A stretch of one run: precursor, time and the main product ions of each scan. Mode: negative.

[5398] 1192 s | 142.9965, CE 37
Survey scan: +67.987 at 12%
121.189:12 98.994:13 92.678:11 89.704:16 75.009:100 58.162:10

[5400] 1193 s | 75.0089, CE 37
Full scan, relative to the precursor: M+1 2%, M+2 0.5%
75.009:100 72.993:7

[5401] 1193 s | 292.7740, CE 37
292.775:30 126.905:100 71.694:5

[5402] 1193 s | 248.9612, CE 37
126.905:11 112.986:7 98.949:100

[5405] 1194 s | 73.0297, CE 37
73.030:32 71.134:100

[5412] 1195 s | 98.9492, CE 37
98.949:100 82.954:4

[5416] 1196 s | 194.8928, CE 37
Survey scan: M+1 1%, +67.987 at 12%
194.893:3 126.905:100 71.022:3

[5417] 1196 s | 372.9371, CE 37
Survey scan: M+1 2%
126.905:100 71.682:4 71.679:2

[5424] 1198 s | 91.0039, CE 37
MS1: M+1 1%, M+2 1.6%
72.295:100 50.993:55

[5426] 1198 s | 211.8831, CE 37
211.883:4 163.024:3 144.067:4 126.905:100 61.988:5

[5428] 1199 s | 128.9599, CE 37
97.753:14 97.389:28 91.196:16 80.753:16 71.044:100 54.830:14

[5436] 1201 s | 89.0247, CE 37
89.025:100 72.145:76 57.550:80

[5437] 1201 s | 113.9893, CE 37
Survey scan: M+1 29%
96.393:48 72.122:100 64.664:40 53.282:36

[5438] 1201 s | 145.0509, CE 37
118.612:98 97.048:100 96.970:84 91.781:86 73.676:83 59.281:90

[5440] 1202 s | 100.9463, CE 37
100.946:100 84.951:4

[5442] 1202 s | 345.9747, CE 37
238.096:46 211.749:22 106.136:20 100.946:100 56.012:20

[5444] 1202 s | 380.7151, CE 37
380.716:15 126.905:100

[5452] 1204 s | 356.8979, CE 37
178.605:4 126.905:100 117.783:5 109.464:7 104.170:4 96.588:4 86.438:5 71.233:6 71.229:23 63.639:5 57.464:5

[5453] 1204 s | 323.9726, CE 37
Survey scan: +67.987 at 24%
251.950:6 202.399:3 126.905:100 71.363:21 68.660:4

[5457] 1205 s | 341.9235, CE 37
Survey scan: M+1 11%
296.216:4 126.905:100 113.405:4 91.262:4 90.345:4 89.332:4 77.088:3 67.180:3

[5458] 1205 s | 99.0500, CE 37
82.954:100

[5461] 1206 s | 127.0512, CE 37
127.049:1 126.905:100

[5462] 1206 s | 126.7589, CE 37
127.050:1 126.905:100

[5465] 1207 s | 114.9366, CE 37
114.936:100 106.673:6 95.183:6 74.507:5 73.922:5 72.440:10 72.278:5 71.781:5 59.614:5 51.284:6

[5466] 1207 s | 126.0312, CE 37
111.664:88 98.769:88 92.735:81 80.990:100 80.394:96 59.724:96 53.782:86

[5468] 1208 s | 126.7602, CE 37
126.905:100

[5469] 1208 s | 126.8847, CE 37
126.905:100

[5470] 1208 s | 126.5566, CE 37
126.905:100

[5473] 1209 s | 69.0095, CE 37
69.010:100 65.972:51 55.990:46 54.351:42

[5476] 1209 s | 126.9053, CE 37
126.905:100

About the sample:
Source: Mus musculus
Instrument: Thermo Q Exactive Plus Orbitrap
Material: primary hepatocytes
Genotype: wild type
Treatment: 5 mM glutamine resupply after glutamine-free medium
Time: 60 min after glutamine
Sample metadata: chromatography: Other; HILICpak VT50 2D column (150 mm x 2.0 mm, 5 µm particle size, Shodex, Japan)
Study: GLS2KO vs WT mouse hepatocytes
